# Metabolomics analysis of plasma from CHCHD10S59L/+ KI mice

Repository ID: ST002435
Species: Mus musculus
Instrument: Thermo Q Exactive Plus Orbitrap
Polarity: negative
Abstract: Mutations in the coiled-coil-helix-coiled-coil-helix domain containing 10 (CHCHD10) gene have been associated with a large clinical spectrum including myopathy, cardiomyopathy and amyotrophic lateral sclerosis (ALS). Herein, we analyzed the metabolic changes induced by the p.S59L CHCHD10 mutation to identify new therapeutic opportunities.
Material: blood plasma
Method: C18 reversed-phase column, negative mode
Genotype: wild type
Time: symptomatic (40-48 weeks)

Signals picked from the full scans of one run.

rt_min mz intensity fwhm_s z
13.71 557.327 5.4e5 3 1
13.71 344.281 3.9e5 3 1
13.71 227.201 8.3e5 3 1
13.71 298.247 2.4e5 4 -
13.71 659.339 2.3e5 10 -
13.71 431.317 2.2e5 3 -
13.71 431.164 3.1e5 3 1
13.72 357.160 3.6e5 3 -
13.72 363.177 3.0e5 3 -
13.72 375.133 2.7e5 3 -
13.72 425.147 2.5e5 3 -
13.72 529.305 2.4e5 12 -
13.73 744.294 9.2e5 15 1
13.73 251.093 3.1e5 7 -
13.73 414.136 2.9e5 5 1
13.73 812.282 3.9e5 9 -
13.75 117.918 1.0e6 3 -
13.75 806.265 2.3e5 10 -
13.75 445.297 7.6e5 3 1
13.75 100.932 1.9e5 2 -
13.76 399.276 9.6e5 3 1
13.76 636.388 3.4e5 4 -
13.76 100.925 3.0e5 5 -
13.76 313.239 2.6e5 3 -
13.77 435.312 5.7e5 3 1
13.77 634.372 3.6e5 6 -
13.78 367.247 4.2e5 3 1
13.79 114.933 7.8e5 11 -
13.79 118.926 3.9e5 15 -
13.79 483.381 3.3e5 2 -
13.79 437.193 1.9e5 3 -
13.79 369.205 9.8e5 3 1
13.79 401.143 4.5e5 2 1
13.79 421.227 3.2e5 14 -
13.79 134.894 2.1e5 3 -
13.79 473.365 2.0e5 1 -
13.80 377.143 1.0e6 3 1
13.80 341.270 2.5e5 3 -
13.80 285.244 7.3e5 4 1
13.80 490.311 6.0e5 4 -
13.81 345.205 1.0e6 3 1
13.81 281.249 2.9e5 6 1
13.81 771.313 2.8e5 11 -
13.82 443.302 4.0e5 4 1
13.82 557.321 3.2e5 9 -
13.82 406.146 2.9e5 4 1
13.82 569.355 7.9e5 7 1
13.82 666.400 3.9e5 6 -
13.82 624.306 2.2e5 10 -
13.83 84.989 3.1e5 97 -
13.83 335.260 2.6e5 3 1
13.83 407.283 2.1e5 6 -
13.83 278.221 4.7e5 4 -
13.83 639.279 3.0e5 8 -
13.83 558.315 3.0e5 7 -
13.83 620.358 2.2e5 11 -
13.83 530.285 7.2e5 3 -
13.83 696.410 2.5e5 5 -
13.83 509.396 2.5e5 2 -
13.83 698.427 2.3e5 6 -
13.84 697.310 2.1e5 8 -
13.84 667.403 1.9e5 3 -
13.84 770.310 8.6e5 10 -
13.84 652.293 8.3e5 8 1
13.84 638.278 7.2e5 8 -
13.84 636.341 6.3e5 9 1
13.86 312.255 4.9e5 3 -
13.86 764.293 3.5e5 10 1
13.86 556.318 9.0e5 8 -
13.86 767.243 6.3e5 3 1
13.87 696.305 5.9e5 9 -
13.87 838.298 3.4e5 10 -
13.88 832.281 2.1e5 9 1
13.88 117.918 1.1e6 3 -
13.88 403.189 3.8e5 12 -
13.88 752.437 2.9e5 5 1
13.89 231.932 6.2e5 23 -
13.89 421.297 2.5e5 3 1
13.90 173.925 4.3e5 5 -
13.90 487.368 2.8e5 2 1
13.91 650.405 1.1e6 6 1
13.91 565.384 5.3e5 2 -
13.91 117.918 1.2e6 2 -
13.93 326.270 3.5e5 3 1
13.94 529.281 1.1e6 2 1
13.94 117.918 1.0e6 1 -
13.94 401.148 3.5e5 4 1
13.94 370.297 2.5e5 3 -
13.95 389.193 8.4e5 3 1
13.95 383.176 6.8e5 4 1
13.95 457.180 5.5e5 3 1
13.95 451.163 4.5e5 5 -
13.95 525.168 2.8e5 5 1
13.95 529.424 1.9e5 3 1
13.95 297.244 5.4e5 3 1
13.95 587.138 2.1e5 5 -
13.96 440.151 2.8e5 4 -
13.96 682.431 5.0e5 4 -
13.96 519.151 2.7e5 4 1
13.97 616.363 2.2e5 5 -
